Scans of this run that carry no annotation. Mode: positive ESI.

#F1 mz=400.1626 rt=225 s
strong [>40%]: [221.105]
medium [10-40%]: [222.109 / 247.121]
weak [<10%]: [158.115 / 248.124 / 269.071 / 352.201 / 400.169]

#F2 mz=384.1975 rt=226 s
strong [>40%]: [384.203]
weak [<10%]: [133.082 / 208.002 / 253.077 / 259.067 / 311.203 / 381.696 / 382.189]

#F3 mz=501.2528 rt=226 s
strong [>40%]: [501.257]
medium [10-40%]: [498.248 / 498.753]
weak [<10%]: [87.043 / 107.071 / 133.085 / 177.117 / 195.121 / 243.110 / 349.178 / 374.884 / 409.059 / 466.116 / 499.250]

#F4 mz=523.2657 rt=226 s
strong [>40%]: [523.271]
weak [<10%]: [89.058 / 133.085 / 173.074 / 217.105 / 306.158 / 334.137 / 354.167 / 475.081 / 520.261 / 520.761 / 521.259]

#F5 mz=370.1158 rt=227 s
strong [>40%]: [221.105]
medium [10-40%]: [222.108 / 247.120 / 322.152]
weak [<10%]: [198.034]

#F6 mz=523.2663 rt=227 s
strong [>40%]: [523.270]
medium [10-40%]: [520.263]
weak [<10%]: [89.058 / 125.058 / 133.084 / 171.111 / 173.077 / 217.102 / 239.148 / 373.180 / 493.653 / 498.258 / 520.766 / 521.142 / 521.255]

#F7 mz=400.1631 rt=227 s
strong [>40%]: [221.105]
medium [10-40%]: [222.109 / 247.121 / 352.201]
weak [<10%]: [158.116 / 248.122 / 269.073 / 400.165]

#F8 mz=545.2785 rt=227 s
strong [>40%]: [545.282]
medium [10-40%]: [542.273]
weak [<10%]: [133.085 / 226.946 / 261.131 / 392.093 / 542.778 / 543.271]

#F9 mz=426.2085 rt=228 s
strong [>40%]: [426.212]
weak [<10%]: [69.034 / 89.061 / 99.037 / 111.041 / 144.077 / 287.147 / 288.928 / 330.954 / 375.190 / 423.161 / 423.202 / 423.707 / 424.145 / 424.205]

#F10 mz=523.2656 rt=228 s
strong [>40%]: [523.272]
medium [10-40%]: [520.263]
weak [<10%]: [87.043 / 88.045 / 89.059 / 90.061 / 107.066 / 111.042 / 133.083 / 137.061 / 177.109 / 251.144 / 262.116 / 270.177 / 364.294 / 411.963 / 520.765 / 521.259]

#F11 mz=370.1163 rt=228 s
strong [>40%]: [221.105]
medium [10-40%]: [222.108 / 247.121 / 322.152]
weak [<10%]: [198.033 / 210.037]

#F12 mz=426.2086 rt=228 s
strong [>40%]: [426.213]
weak [<10%]: [423.200 / 423.704 / 424.216]

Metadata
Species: Homo sapiens
Mass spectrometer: maXis
Study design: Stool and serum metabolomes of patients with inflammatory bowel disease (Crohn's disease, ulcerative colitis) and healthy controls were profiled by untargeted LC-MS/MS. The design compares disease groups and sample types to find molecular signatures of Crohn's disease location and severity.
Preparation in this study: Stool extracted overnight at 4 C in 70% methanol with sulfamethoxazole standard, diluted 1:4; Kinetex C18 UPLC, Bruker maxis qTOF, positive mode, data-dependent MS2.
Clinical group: Crohn's disease
Material: feces
Data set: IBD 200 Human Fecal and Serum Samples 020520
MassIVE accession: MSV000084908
